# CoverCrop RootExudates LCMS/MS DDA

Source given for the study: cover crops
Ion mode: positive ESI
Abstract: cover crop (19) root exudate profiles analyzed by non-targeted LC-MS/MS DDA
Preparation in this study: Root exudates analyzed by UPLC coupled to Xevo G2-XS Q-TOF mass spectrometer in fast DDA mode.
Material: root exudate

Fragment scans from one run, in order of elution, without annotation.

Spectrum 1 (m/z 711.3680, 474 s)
258.0560(13.3),291.0883(7.6),319.1605(5.7),366.1005(5.7),367.0015(4.6),374.2576(6.3),382.2409(5.7),419.2801(8.7),423.2393(5.3),439.2722(7.0),440.0316(7.0),453.9846(4.6),504.7234(5.1),507.3888(4.7),543.2344(4.9),548.2092(7.0),563.3344(8.5),569.3197(4.9),580.4169(5.7),591.6931(7.0),602.2292(7.2),628.3115(9.5),651.3658(5.3),652.1878(4.9),653.2964(4.6),653.3126(5.1),654.7516(7.0),659.1046(5.5),674.2488(4.7),682.3732(5.1),690.9005(38.7),694.4203(6.8),702.9118(5.7),704.4008(5.5),705.3094(7.8),711.3654(100.0)

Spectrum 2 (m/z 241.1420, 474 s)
81.0660(7.4),81.9849(6.4),91.0576(6.2),93.0673(10.0),95.0439(9.5),96.0913(11.0),116.1077(6.4),117.0730(7.2),123.1107(6.9),129.0709(30.2),131.0905(12.0),140.0767(5.6),149.1408(11.3),153.9919(5.9),157.0878(14.1),159.0226(32.3),169.1051(6.9),171.0887(11.8),171.1036(7.2),171.1118(6.2),172.0763(7.2),172.1178(6.2),180.0240(5.9),183.0435(8.5),183.1138(7.2),184.1127(18.7),185.1067(10.5),186.0907(10.8),191.1791(13.6),196.1227(6.6),200.1048(100.0),209.1272(8.2),212.1090(23.6),213.1168(21.0),224.1469(19.5),226.1068(6.2)

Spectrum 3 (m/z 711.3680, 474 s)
147.1198(3.5),173.0938(4.6),216.1856(4.6),281.0889(3.8),349.2022(5.0),364.1614(5.4),429.7963(3.6),444.2769(5.2),456.1276(3.8),459.7282(6.0),467.7574(3.5),493.7422(3.5),511.2234(3.5),523.5114(7.3),523.6207(4.4),535.1606(7.3),556.3215(3.6),601.6819(4.4),603.3443(5.2),606.1680(7.7),606.2920(8.4),607.3306(3.5),618.2657(26.2),665.2202(4.3),669.3974(3.9),685.3812(4.4),690.5922(9.0),691.4113(4.7),692.4151(7.9),694.3854(12.3),702.3616(3.9),703.8696(5.7),711.3740(100.0)

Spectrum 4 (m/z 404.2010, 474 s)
120.0879(2.7),147.1171(6.0),151.0844(2.1),175.1079(5.8),175.1261(3.2),202.0845(2.8),203.1069(80.6),207.1339(5.5),231.1024(11.2),233.1093(2.1),235.1335(48.7),236.1363(3.5),245.1130(4.4),251.2126(3.5),263.1308(100.0),264.1348(13.0),267.1459(3.1),267.1577(6.3),267.1702(2.1),270.0074(2.2),277.0955(2.7),295.1558(7.3),318.0121(2.1),327.1892(2.1),357.2350(3.2),404.2055(3.1)

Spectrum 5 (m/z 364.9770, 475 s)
57.0748(7.2),84.9653(12.6),105.0713(12.6),111.0403(11.2),118.0712(12.9),141.9400(10.0),149.0249(87.4),150.0540(8.3),153.0594(14.0),180.1194(8.0),185.0811(10.9),189.1342(7.2),192.1136(9.4),209.0892(8.0),211.1013(7.4),220.1116(9.4),228.0011(14.3),232.8326(7.4),235.0025(12.0),237.1201(7.4),238.1519(32.1),241.9708(7.2),249.1068(11.2),251.1340(13.2),253.1395(18.6),256.1182(9.4),261.1393(25.1),261.1513(100.0),265.1110(10.0),270.0103(12.9),276.2274(7.7),283.9544(7.7),284.1528(44.5),287.0768(15.5),307.1678(10.3),325.1153(12.6)

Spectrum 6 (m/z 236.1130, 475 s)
109.1014(2.4),153.0648(2.1),180.0960(2.6),190.0675(2.1),206.0979(3.3),207.1027(3.2),208.1142(11.2),220.1098(5.1),220.1190(4.9),221.1206(100.0),222.1245(15.9)

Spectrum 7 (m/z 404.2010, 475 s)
100.1076(3.5),147.1200(6.9),159.0795(3.1),161.1041(3.5),175.1090(7.3),175.1176(10.9),185.0912(5.1),189.1020(4.0),203.1069(82.8),204.1098(5.4),204.1156(11.6),207.1367(4.3),217.0809(3.0),217.1242(5.6),231.0919(5.1),231.1048(15.2),235.1331(60.6),236.1329(7.2),236.1433(3.4),240.1403(3.8),263.1271(100.0),264.1267(14.0),267.1525(14.3),267.1646(20.6),277.1383(3.7),285.1561(3.1),291.1201(3.1),291.2072(3.7),295.1562(14.4),313.1806(3.1),318.0067(3.4),327.1829(9.3),343.0027(3.6),343.3123(3.8),344.2326(3.0),363.0746(3.9)

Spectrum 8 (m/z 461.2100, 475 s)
77.0424(26.0),129.0726(21.9),179.1009(23.9),187.0080(27.1),189.0540(22.9),205.0461(26.0),229.0954(37.5),247.1355(44.8),251.0214(31.2),251.1758(25.0),265.1123(22.9),280.0701(28.1),291.0986(21.9),295.1327(21.9),295.1436(26.0),319.0608(36.4),323.1941(21.9),324.9719(28.1),339.1866(67.7),358.2772(32.3),373.2295(46.8),375.0638(42.7),375.1615(51.0),386.7738(23.9),387.1694(23.9),397.2819(23.9),403.1928(63.5),410.1972(97.8),421.3256(21.9),426.2141(21.9),435.1163(27.1),440.8351(84.3),461.2052(100.0)

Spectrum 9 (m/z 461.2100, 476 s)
57.0758(25.0),91.0537(28.4),138.0879(18.3),142.9552(23.0),157.1028(29.7),170.0420(33.1),173.1367(41.2),177.0668(19.6),250.2183(23.7),260.1525(18.9),275.1282(19.6),299.1976(20.3),305.2222(24.3),322.2874(21.0),329.1486(24.3),339.1650(19.6),361.2089(21.0),373.2279(18.9),375.0551(17.6),375.1887(29.7),379.2975(16.9),382.8582(22.3),396.0812(33.8),403.3332(20.3),405.2885(17.6),415.2304(18.3),419.2741(36.5),420.2127(16.9),421.2299(52.0),433.1971(100.0),433.7015(27.0),440.3089(27.7),444.2793(31.7),444.3190(52.7)

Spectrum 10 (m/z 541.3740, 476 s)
59.0468(100.0),59.0530(81.5),99.0825(28.8),116.9129(20.0),117.0847(33.2),117.0933(73.5),128.1104(28.0),168.1369(31.2),175.1303(91.7),181.9442(19.2),210.1510(40.7),230.1675(31.2),233.1883(29.6),248.0640(31.2),255.0985(26.4),271.1237(20.0),275.1261(25.6),284.0184(20.8),295.1350(23.2),297.1526(29.2),304.1753(23.2),319.2225(26.4),342.2131(19.2),344.6798(29.6),369.1073(22.4),379.2442(26.4),395.1822(29.6),418.9594(20.0),424.0957(26.4),453.2407(20.0),459.1207(34.4),464.0922(36.0),513.3088(24.8),515.7656(27.2),526.7518(24.0),531.1731(21.6)

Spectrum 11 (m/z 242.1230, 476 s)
144.0806(5.1),157.0847(3.9),158.0996(2.2),172.0950(3.1),172.1159(2.6),186.0956(7.2),199.1022(4.0),200.1073(100.0),201.1113(19.4),201.1223(4.9),209.1217(13.4),212.0995(7.0),212.1089(18.3),213.1132(5.6),214.1205(4.0),224.1450(4.6),227.1333(4.0)

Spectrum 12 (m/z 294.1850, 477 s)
103.0416(4.7),105.0362(2.3),119.0892(4.1),123.0429(2.4),131.0338(7.5),131.0418(7.8),133.1031(2.1),137.0575(2.3),143.0384(13.6),146.0592(3.0),146.0670(2.2),147.1184(3.0),157.1057(3.0),159.0311(100.0),160.1120(2.4),174.0540(18.0),174.0629(5.4),175.1131(18.0),193.1213(3.5),203.1113(14.6),213.0660(2.1),222.1376(2.1),279.1958(2.6)

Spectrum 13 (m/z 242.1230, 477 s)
157.0915(2.8),158.0945(2.0),172.0748(3.6),186.0876(2.7),199.0968(2.5),200.1074(100.0),201.1088(5.1),209.1127(2.5),209.1232(4.6),212.1013(7.5),212.1107(21.6),213.1174(2.6),214.1260(10.4),224.1543(2.8),226.1259(2.4),227.1276(4.7)

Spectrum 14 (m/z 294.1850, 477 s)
103.0391(3.0),105.0340(2.8),115.0423(2.4),131.0374(5.4),143.0358(8.9),143.0436(2.3),146.0602(2.5),147.1173(5.3),159.0313(100.0),174.0563(21.0),175.1137(5.8),203.1069(6.8)

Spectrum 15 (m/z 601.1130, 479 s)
149.0222(4.5),171.0060(4.1),207.0660(20.8),229.0471(100.0),230.0514(6.3),413.1198(2.4),435.1073(5.4)

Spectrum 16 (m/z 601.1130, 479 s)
149.0233(4.7),171.0044(4.7),207.0651(21.0),229.0470(100.0),230.0503(5.7),413.1258(3.7),435.1063(5.1)

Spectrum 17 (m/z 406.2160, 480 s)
177.1278(22.2),205.1221(78.7),206.1252(7.8),233.1125(5.8),233.1233(3.8),237.1494(23.7),238.1516(2.6),265.1436(100.0),266.1483(10.2),269.1669(4.1),269.1785(10.7),297.1682(4.9)

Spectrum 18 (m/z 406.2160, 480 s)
121.0996(2.7),177.1274(17.9),178.1321(2.6),205.1232(58.3),206.1243(4.7),209.1567(2.1),219.1444(2.5),233.1165(12.5),237.1503(20.2),238.1489(2.3),265.1435(100.0),266.1478(10.3),269.1738(9.0),269.1890(2.1),297.1685(4.7)

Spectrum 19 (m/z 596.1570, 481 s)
149.0248(24.2),197.0899(2.8),207.0655(100.0),208.0685(14.1),297.0424(3.0),319.0681(2.8),355.0814(6.8),376.1115(2.8),413.1181(11.8),413.1325(13.5),414.1293(8.5),561.1330(7.5),561.1618(2.9),562.1396(2.1)

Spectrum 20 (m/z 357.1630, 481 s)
121.1008(6.0),121.1088(7.9),129.0565(4.8),149.0208(2.3),149.1026(3.7),149.1325(5.3),157.1038(2.8),159.1182(9.1),177.1288(100.0),178.1275(5.2),178.1374(10.8),187.1118(12.1),205.1208(55.2),205.1306(28.1),206.1298(11.6),209.1586(6.0),219.1373(2.4),220.1420(2.1),223.0919(2.6),237.1518(8.5),237.1633(4.2),238.1521(2.5),254.1131(2.1),257.1239(2.0),265.1397(7.9),265.1493(2.9),317.2113(5.6),340.2604(3.2)

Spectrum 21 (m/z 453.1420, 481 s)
115.0608(21.0),125.0933(12.7),141.0711(13.2),156.1001(16.6),180.1312(32.5),181.0488(13.2),227.0881(13.2),235.1027(22.6),256.1287(21.0),262.0817(31.4),267.1311(15.5),289.1213(21.5),308.1578(12.7),313.1558(23.7),338.1611(12.7),354.1237(15.5),377.1835(13.2),395.2282(28.7),397.8581(23.2),403.2954(17.7),409.2504(12.1),409.8750(11.6),412.1832(23.2),412.2502(29.6),412.2642(100.0),413.1687(21.0),413.1881(38.1),413.2436(12.7),413.2659(69.5),418.3033(19.3),418.3275(18.2),430.2101(15.5),435.2670(21.5),435.2896(11.6),444.7709(24.8)

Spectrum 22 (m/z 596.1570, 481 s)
149.0208(13.8),149.0282(17.6),150.0240(2.1),207.0632(100.0),208.0638(4.5),208.0751(3.5),265.1144(3.3),355.0757(3.2),355.0858(5.8),364.0290(2.6),395.1219(3.3),413.1194(10.1),413.1388(7.4),414.1322(6.4),478.2185(3.3),481.3334(2.3),500.6879(2.2),514.1765(2.6),527.3583(4.5),536.7504(3.0),561.1369(6.3),561.1552(2.6),562.1453(4.2),562.1786(2.5),576.6277(5.5),587.3036(2.8),590.6520(2.1)

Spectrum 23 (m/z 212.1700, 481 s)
55.0557(3.2),55.0615(2.3),69.0671(5.3),74.0584(2.1),81.0358(2.4),83.0901(3.5),86.1014(2.6),88.0765(36.4),88.9580(6.8),89.8995(2.1),95.0895(4.3),100.0747(2.1),112.1113(2.3),115.0523(2.2),119.0647(2.1),128.0716(3.3),130.1218(100.0),130.1329(16.6),130.9306(2.8),131.1210(2.3),154.0806(2.4),155.0878(2.3),155.1296(2.3),157.1103(2.9),167.0794(2.4),175.0159(4.0),181.1459(2.8),184.1124(2.1),184.1191(2.5),196.1116(2.1),199.1424(4.5),208.0196(2.3)

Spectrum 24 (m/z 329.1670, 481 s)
119.0835(2.1),121.0659(2.0),121.0988(6.3),121.1063(5.4),133.1040(3.3),135.0827(6.7),135.0892(2.6),149.0958(8.5),149.1250(3.1),149.1339(8.3),159.1188(17.5),177.1271(100.0),178.1284(4.2),178.1372(3.2),187.1120(5.4),205.1227(80.5),206.1228(4.3),206.1320(7.2),209.1617(2.3),233.1163(2.0),237.1503(4.9),265.1385(2.1),265.1504(2.8)

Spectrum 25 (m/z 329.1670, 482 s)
107.0890(3.5),119.0898(5.7),121.1005(9.4),131.0850(2.4),135.0820(12.0),149.0975(10.8),149.1320(8.4),149.1414(2.7),159.1118(4.5),159.1201(13.3),159.1282(2.5),163.1137(2.8),177.1267(100.0),178.1266(4.5),178.1367(2.8),187.1114(8.7),205.1224(97.5),206.1275(12.6),219.1357(2.6),237.1508(5.5),265.1409(2.8)

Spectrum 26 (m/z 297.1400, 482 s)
91.0539(4.1),105.0736(7.2),107.0844(5.7),111.0482(2.9),117.0699(2.7),119.0883(5.6),121.0991(11.1),121.1057(3.5),131.0790(3.7),131.0873(8.6),133.0669(3.0),133.1013(7.8),135.0880(3.8),135.1103(2.9),135.1170(5.5),145.0959(3.4),149.1329(11.9),149.1426(4.6),159.1189(20.2),160.1226(3.0),163.1207(3.1),177.1288(100.0),178.1261(2.6),178.1387(6.5),186.1281(2.9),187.1087(4.9),205.1191(23.9),205.1302(37.1),206.1209(3.1),213.1497(3.4),237.1544(2.7),254.1918(2.9),256.1674(3.4),257.0974(3.0),265.1440(3.8),282.2168(3.4)

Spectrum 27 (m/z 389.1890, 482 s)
144.0449(12.3),149.0371(13.6),149.0956(16.7),149.1348(31.2),150.1347(12.3),155.1205(32.0),177.1228(52.1),177.1323(59.3),191.0776(24.1),193.0803(11.0),194.0921(11.4),205.1164(61.5),205.1277(100.0),213.1922(11.4),215.1155(11.4),220.1381(19.7),233.1217(34.2),237.1504(15.1),249.1399(14.5),251.1307(12.7),265.1346(20.0),265.1471(54.0),265.1609(38.8),270.2503(11.4),275.1130(11.8),281.2139(14.5),309.1555(11.0),320.2452(28.5),331.1634(27.4),331.1837(19.6),331.2040(21.9),344.2264(11.8),346.2197(13.2),369.1830(25.9),371.2276(19.3),373.1764(23.7)

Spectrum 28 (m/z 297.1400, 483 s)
81.0742(3.0),83.0902(4.4),91.0542(7.0),91.0586(18.1),105.0708(8.0),107.0871(11.3),109.1017(4.6),119.0847(11.3),121.1016(19.5),121.1096(7.9),131.0807(4.4),133.1050(3.0),135.0814(21.4),135.1266(3.0),149.0982(17.9),149.1320(21.8),159.1129(21.2),159.1207(14.7),160.1227(5.1),163.1067(7.4),163.1151(12.7),177.1292(100.0),178.1245(3.1),178.1353(12.9),187.1120(11.5),197.0958(5.0),205.1190(29.4),205.1275(22.0),209.1272(5.9),219.1379(5.5),221.1351(4.8),239.1599(6.1),255.1261(7.9),255.1805(3.3),265.1831(3.1),297.1436(4.2)

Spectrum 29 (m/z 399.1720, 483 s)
109.0621(4.8),117.0675(3.8),134.0885(4.5),149.0294(6.7),157.1019(4.1),167.1480(5.2),181.0841(7.2),181.0942(4.0),199.1523(7.1),209.0983(4.3),211.0526(4.5),211.0607(4.6),213.0625(4.3),232.1071(5.9),253.0720(4.9),254.0749(4.0),262.1598(4.1),272.2321(4.1),281.1291(8.6),281.1443(12.6),283.1126(41.7),293.1349(4.5),295.1190(7.1),297.1452(8.1),298.1423(4.3),321.2122(4.0),327.1428(100.0),327.1612(18.6),327.2328(4.0),328.1379(7.4),328.1462(16.2),340.1383(4.1),343.1404(22.9),356.1976(4.6),358.1160(6.2),379.1382(6.9)

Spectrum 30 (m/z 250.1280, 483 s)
81.0744(6.8),91.0539(4.3),93.0733(3.8),97.0005(2.6),105.0731(4.1),107.0894(2.4),133.0872(3.0),135.0813(5.2),138.0914(2.4),139.0588(3.6),140.9106(3.3),149.0566(3.3),149.1382(3.0),177.0735(4.1),180.0695(5.1),204.1003(2.5),205.0779(4.5),205.0993(6.3),207.0874(4.0),207.1028(2.4),208.1117(58.6),208.1215(20.2),209.1100(12.5),209.1311(2.7),218.1143(5.9),220.1022(3.8),220.1137(9.5),221.1196(100.0),221.1321(33.6),222.1149(5.1),222.1264(24.2),223.1174(2.5),234.1276(11.7),235.1364(58.7),236.0968(5.7),236.1344(6.0)
